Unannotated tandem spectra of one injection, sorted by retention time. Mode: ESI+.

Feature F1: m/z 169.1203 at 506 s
136.9308  100.0 | 118.9206  78.7 | 119.0087  40.3 | 169.1196  28.5 | 84.9590  13.8 | 100.9524  13.4 |
90.9488  11.5 | 133.0224  11.0 | 106.9406  10.2 | 107.0884  9.1

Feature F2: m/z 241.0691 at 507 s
84.9579  100.0 | 83.9730  60.7 | 176.9482  57.3 | 122.0544  55.9 | 109.0995  35.9 | 109.0137  31.4 |
144.0722  31.0 | 164.9325  29.0 | 147.0195  27.6 | 172.9397  26.9

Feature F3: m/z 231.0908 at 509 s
84.9599  100.0 | 111.1176  21.4 | 102.9731  16.3 | 198.9366  15.9 | 166.9567  14.3 | 231.0929  12.7 |
156.8882  10.0 | 124.9409  9.0 | 195.0708  7.7 | 213.0825  6.9

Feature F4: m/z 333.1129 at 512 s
333.1127  100.0 | 250.8868  8.3 | 264.8802  7.8 | 315.8159  6.6 | 250.9358  6.1 | 287.9019  5.6 |
195.0473  5.3 | 213.0532  4.9 | 314.8755  4.7 | 229.0853  4.1

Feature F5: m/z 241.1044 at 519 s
241.1030  100.0 | 84.9602  54.8 | 174.0768  48.5 | 138.0426  47.2 | 141.0230  38.1 | 209.1153  28.7 |
172.9520  28.0 | 152.0778  26.7 | 208.9145  25.5 | 172.9350  22.0

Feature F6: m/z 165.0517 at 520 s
132.9578  100.0 | 165.0507  75.5 | 117.0284  16.0 | 132.9025  14.6 | 156.0073  13.4 | 132.8868  12.0 |
147.0032  11.7 | 148.9423  11.4 | 133.0306  10.6 | 88.9654  9.5

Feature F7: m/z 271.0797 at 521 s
271.0772  100.0 | 225.0719  69.4 | 234.9443  41.3 | 178.8844  39.6 | 84.9612  38.5 | 206.8850  29.0 |
222.8734  28.6 | 197.0446  24.0 | 206.8975  23.0 | 239.0627  22.8

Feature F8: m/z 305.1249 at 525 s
277.0946  100.0 | 145.0196  34.2 | 233.0670  26.5 | 153.0595  19.3 | 256.8827  17.8 | 303.1080  16.0 |
215.0608  15.9 | 266.9034  13.6 | 189.0433  13.5 | 213.2099  13.2

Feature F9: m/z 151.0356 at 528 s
103.0142  100.0 | 133.0238  37.5 | 84.9592  30.3 | 88.9995  29.2 | 119.0113  25.2 | 118.9733  17.6 |
86.9600  16.0 | 95.0874  15.3 | 101.0097  14.2 | 118.9627  13.2

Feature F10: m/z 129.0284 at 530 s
97.0046  100.0 | 56.9408  50.9 | 68.9814  44.1 | 84.9599  38.9 | 79.0141  35.9 | 83.0071  22.9 |
100.9538  15.9 | 76.9969  15.0 | 67.0523  14.0 | 115.0117  12.5

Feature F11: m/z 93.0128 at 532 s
93.0124  100.0 | 75.0020  12.5 | 68.9792  11.8 | 60.9515  5.6 | 84.0073  5.6 | 76.9669  5.6 |
84.9593  5.4 | 60.9843  5.1 | 61.0267  3.3 | 57.9690  1.4

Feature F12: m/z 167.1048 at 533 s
105.0093  100.0 | 120.9533  87.3 | 84.9605  61.6 | 88.9534  58.2 | 148.9556  48.3 | 125.0957  46.2 |
149.0002  42.5 | 106.9706  35.8 | 116.9275  34.6 | 56.0582  34.5

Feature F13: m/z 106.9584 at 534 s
74.9315  100.0 | 106.9574  59.3 | 97.9576  22.2 | 77.0162  18.8 | 75.0013  17.7 | 97.9771  14.0 |
89.0191  13.6 | 105.0112  12.7 | 84.9573  7.7 | 88.9518  5.7

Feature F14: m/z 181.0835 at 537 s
181.0834  100.0 | 149.0046  36.2 | 116.9869  34.4 | 162.9388  29.3 | 84.9592  21.0 | 164.9619  18.3 |
146.9144  17.8 | 163.0189  15.3 | 165.0159  14.7 | 164.9448  13.0

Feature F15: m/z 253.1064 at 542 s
223.8814  100.0 | 109.0310  99.2 | 84.9602  94.1 | 188.9131  72.5 | 190.9401  72.2 | 229.1519  69.9 |
253.1034  65.9 | 174.9570  63.5 | 195.0978  62.6 | 200.9623  59.0

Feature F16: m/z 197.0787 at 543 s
84.9616  100.0 | 97.9428  76.7 | 133.0265  60.4 | 148.9638  47.0 | 136.9309  42.5 | 103.0125  33.5 |
141.9281  29.4 | 68.9805  27.6 | 197.0806  27.1 | 146.9576  23.5

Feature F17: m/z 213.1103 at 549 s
84.9592  100.0 | 134.9432  57.9 | 57.0308  44.6 | 163.0158  41.5 | 119.0078  34.7 | 150.9579  32.8 |
174.0671  29.0 | 112.9678  27.2 | 85.0630  25.2 | 177.0226  19.7

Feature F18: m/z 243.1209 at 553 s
243.1198  100.0 | 56.9640  94.1 | 84.9600  61.3 | 192.9370  27.8 | 95.0876  24.3 | 211.0867  24.0 |
129.0514  23.4 | 86.0965  21.0 | 149.9253  20.2 | 192.9561  18.5

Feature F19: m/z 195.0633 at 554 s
84.9600  100.0 | 116.9855  23.8 | 130.9476  22.4 | 162.9477  22.1 | 147.0203  13.8 | 130.9624  13.6 |
89.0570  11.4 | 107.0491  10.9 | 177.0347  10.0 | 119.0042  9.5

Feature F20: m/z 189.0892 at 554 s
84.9585  100.0 | 144.9241  84.1 | 143.9124  44.2 | 180.0712  40.5 | 127.0044  35.4 | 143.0403  31.3 |
114.9206  31.0 | 119.0499  25.6 | 98.9834  24.1 | 143.1174  23.6

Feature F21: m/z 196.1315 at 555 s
196.1304  100.0 | 113.9412  95.2 | 131.9936  89.0 | 96.9343  81.9 | 84.9586  76.7 | 178.8785  64.4 |
139.1181  52.6 | 178.0357  36.6 | 71.0715  29.5 | 88.9481  27.0

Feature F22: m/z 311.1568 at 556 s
295.1509  100.0 | 214.9429  91.8 | 260.9482  73.7 | 250.9867  69.7 | 274.9589  62.8 | 149.0930  60.5 |
242.9790  60.3 | 274.9170  55.4 | 278.9613  49.4 | 261.9714  44.8

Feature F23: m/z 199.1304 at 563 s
199.1293  100.0 | 84.9599  56.7 | 135.0210  21.2 | 120.9526  21.0 | 120.9895  14.3 | 95.0515  12.7 |
143.0657  11.4 | 69.0703  10.6 | 73.0265  9.1 | 122.9650  7.1

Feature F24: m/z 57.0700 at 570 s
57.0690  100.0 | 55.0548  21.5

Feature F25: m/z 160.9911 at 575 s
117.0015  100.0 | 85.0225  20.8 | 160.9907  20.6 | 129.0009  10.8 | 56.9663  10.8 | 80.9448  8.6 |
103.0138  8.0 | 86.9530  5.0 | 72.9850  4.9 | 68.9826  3.7

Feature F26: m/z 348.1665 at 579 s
233.0701  100.0 | 189.0452  72.4 | 277.0960  35.6 | 303.1072  26.8 | 175.0540  25.7 | 198.9602  18.3 |
248.9301  17.7 | 330.8876  16.1 | 100.9901  13.7 | 291.8465  13.3

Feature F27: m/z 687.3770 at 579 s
687.3772  100.0 | 131.0845  13.3 | 81.0691  9.7 | 81.0343  9.4 | 133.0622  8.6 | 126.0631  8.3 |
127.0743  8.0 | 299.1655  7.9 | 137.0972  7.7 | 151.0758  7.7

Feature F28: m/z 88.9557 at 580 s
88.9525  100.0 | 60.9872  28.4 | 57.0712  11.1 | 65.9860  8.5 | 86.9539  6.0 | 65.9100  0.8 |
56.9419  0.8 | 61.0435  0.6

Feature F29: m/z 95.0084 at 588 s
95.0077  100.0 | 75.0041  21.4 | 64.9966  6.9 | 75.0364  1.8

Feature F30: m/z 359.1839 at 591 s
359.1845  100.0 | 351.2003  4.3 | 328.1117  1.5

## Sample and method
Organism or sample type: Mus musculus
Mass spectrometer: 6545 Q-TOF LC/MS
Sample: material: bronchoalveolar lavage fluid; latitude and longitude as deposited: 40.00 N, 83.02 W; treatment: ARDS, engineered EVs (IL4); health: ARDS; extract: chloroform-methanol-water (1:3:1)
Project: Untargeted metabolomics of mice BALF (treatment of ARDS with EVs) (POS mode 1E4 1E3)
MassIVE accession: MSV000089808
